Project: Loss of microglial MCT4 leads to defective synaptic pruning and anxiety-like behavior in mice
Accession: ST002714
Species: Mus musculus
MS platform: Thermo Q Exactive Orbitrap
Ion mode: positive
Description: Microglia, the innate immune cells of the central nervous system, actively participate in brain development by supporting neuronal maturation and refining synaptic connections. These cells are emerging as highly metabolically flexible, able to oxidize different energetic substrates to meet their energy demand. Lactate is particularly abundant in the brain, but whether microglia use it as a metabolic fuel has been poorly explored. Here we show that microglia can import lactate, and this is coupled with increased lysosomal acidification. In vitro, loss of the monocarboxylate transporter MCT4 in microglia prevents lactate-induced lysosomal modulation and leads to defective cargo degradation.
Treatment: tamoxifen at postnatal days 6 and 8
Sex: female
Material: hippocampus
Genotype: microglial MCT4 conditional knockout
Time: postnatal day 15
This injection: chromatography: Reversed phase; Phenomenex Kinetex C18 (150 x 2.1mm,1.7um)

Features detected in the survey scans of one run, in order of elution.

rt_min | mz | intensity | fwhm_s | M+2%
2.69 | 761.661 | 3.8e3 | 8 | -
2.69 | 101.075 | 3.7e3 | 11 | -
2.69 | 792.590 | 3.6e3 | 13 | -
2.69 | 87.510 | 3.5e3 | 9 | -
2.69 | 125.000 | 3.5e3 | 8 | -
2.69 | 737.579 | 2.9e3 | 22 | -
2.69 | 87.175 | 2.7e3 | 13 | -
2.69 | 228.008 | 2.6e3 | 7 | -
2.69 | 354.285 | 2.4e3 | 7 | -
2.69 | 409.257 | 2.3e3 | 7 | -
2.69 | 233.079 | 2.3e3 | 8 | -
2.69 | 87.836 | 2.0e3 | 8 | -
2.69 | 103.075 | 2.0e3 | 8 | -
2.69 | 226.159 | 1.9e3 | 5 | -
2.70 | 146.981 | 4.3e5 | 4 | -
2.70 | 105.042 | 3.0e5 | 7 | -
2.70 | 111.519 | 3.5e4 | 38 | -
2.70 | 729.592 | 3.4e4 | 15 | -
2.70 | 103.955 | 2.9e4 | 3 | -
2.70 | 90.977 | 2.2e4 | 3 | -
2.70 | 564.536 | 2.1e4 | 6 | -
2.70 | 731.606 | 1.5e4 | 15 | -
2.70 | 184.074 | 1.2e4 | 15 | -
2.70 | 106.951 | 1.1e4 | 3 | -
2.70 | 274.873 | 1.1e4 | 3 | -
2.70 | 770.511 | 1.0e4 | 4 | -
2.70 | 137.046 | 1.0e4 | 16 | -
2.70 | 242.926 | 9.9e3 | 3 | -
2.70 | 848.557 | 9.5e3 | 3 | -
2.70 | 806.568 | 7.1e3 | 10 | -
2.70 | 780.552 | 6.9e3 | 5 | -
2.70 | 84.731 | 6.8e3 | 8 | -
2.70 | 703.576 | 6.3e3 | 17 | -
2.70 | 132.003 | 5.5e3 | 4 | -
2.70 | 718.575 | 5.5e3 | 8 | -
2.70 | 528.309 | 5.4e3 | 3 | -
2.70 | 518.322 | 4.7e3 | 3 | -
2.70 | 226.952 | 4.3e3 | 6 | -
2.70 | 89.841 | 3.9e3 | 8 | -
2.70 | 92.732 | 3.6e3 | 4 | -
2.70 | 534.296 | 3.6e3 | 14 | -
2.70 | 866.529 | 3.2e3 | 6 | -
2.70 | 369.352 | 3.1e3 | 6 | -
2.70 | 158.964 | 3.0e3 | 6 | -
2.70 | 101.068 | 3.0e3 | 6 | -
2.70 | 174.938 | 2.9e3 | 8 | -
2.70 | 728.521 | 2.7e3 | 21 | -
2.70 | 81.729 | 2.7e3 | 11 | -
2.70 | 778.571 | 2.6e3 | 16 | -
2.70 | 148.061 | 2.6e3 | 25 | -
2.70 | 410.849 | 2.5e3 | 7 | -
2.70 | 164.144 | 2.4e3 | 13 | -
2.70 | 106.039 | 2.2e3 | 14 | -
2.70 | 787.547 | 2.2e3 | 13 | -
2.70 | 85.281 | 2.1e3 | 6 | -
2.71 | 224.989 | 3.5e3 | 19 | -
2.71 | 406.748 | 1.9e3 | 5 | -
2.73 | 92.732 | 2.8e3 | 4 | -
2.73 | 142.967 | 2.0e3 | 5 | -
2.73 | 211.132 | 2.0e3 | 37 | -
2.73 | 429.270 | 1.8e3 | 3 | -
2.74 | 85.169 | 4.9e3 | 7 | -
2.74 | 84.945 | 3.3e3 | 5 | -
2.74 | 111.522 | 3.1e3 | 22 | -
2.74 | 89.841 | 2.8e3 | 4 | -
2.74 | 397.325 | 2.4e3 | 20 | -
2.74 | 87.622 | 2.2e3 | 14 | -
2.74 | 496.321 | 1.9e3 | 5 | -
2.75 | 338.342 | 8.6e3 | 4 | -
2.75 | 420.764 | 2.0e3 | 7 | -
2.75 | 157.989 | 2.3e3 | 22 | -
2.77 | 144.982 | 6.2e5 | 3 | -
2.77 | 74.071 | 2.9e4 | 7 | -
2.77 | 840.555 | 2.4e4 | 13 | -
2.77 | 110.522 | 8.2e3 | 8 | -
2.77 | 769.550 | 3.9e3 | 16 | -
2.77 | 78.503 | 3.5e3 | 3 | -
2.77 | 410.733 | 3.4e3 | 4 | -
2.77 | 819.573 | 3.2e3 | 11 | -
2.77 | 428.771 | 3.0e3 | 4 | -
2.77 | 112.021 | 3.0e3 | 23 | -
2.77 | 478.329 | 3.0e3 | 6 | -
2.77 | 418.748 | 2.9e3 | 9 | -
2.77 | 779.542 | 2.9e3 | 26 | -
2.77 | 82.279 | 2.9e3 | 4 | -
2.77 | 87.947 | 2.1e3 | 8 | -
2.77 | 104.046 | 1.9e3 | 18 | -
2.77 | 498.416 | 1.9e3 | 4 | -
2.79 | 140.082 | 1.9e4 | 3 | -
2.80 | 256.264 | 2.3e5 | 2 | -
2.80 | 84.731 | 5.7e3 | 3 | -
2.80 | 84.945 | 4.8e3 | 3 | -
2.80 | 178.991 | 4.7e3 | 13 | -
2.80 | 395.368 | 3.4e3 | 5 | -
2.80 | 131.035 | 3.2e3 | 8 | -
2.80 | 89.841 | 3.0e3 | 3 | -
2.80 | 795.610 | 2.7e3 | 13 | -
2.80 | 748.580 | 2.4e3 | 10 | -
2.80 | 426.823 | 2.3e3 | 7 | -
2.80 | 199.015 | 2.3e3 | 12 | -
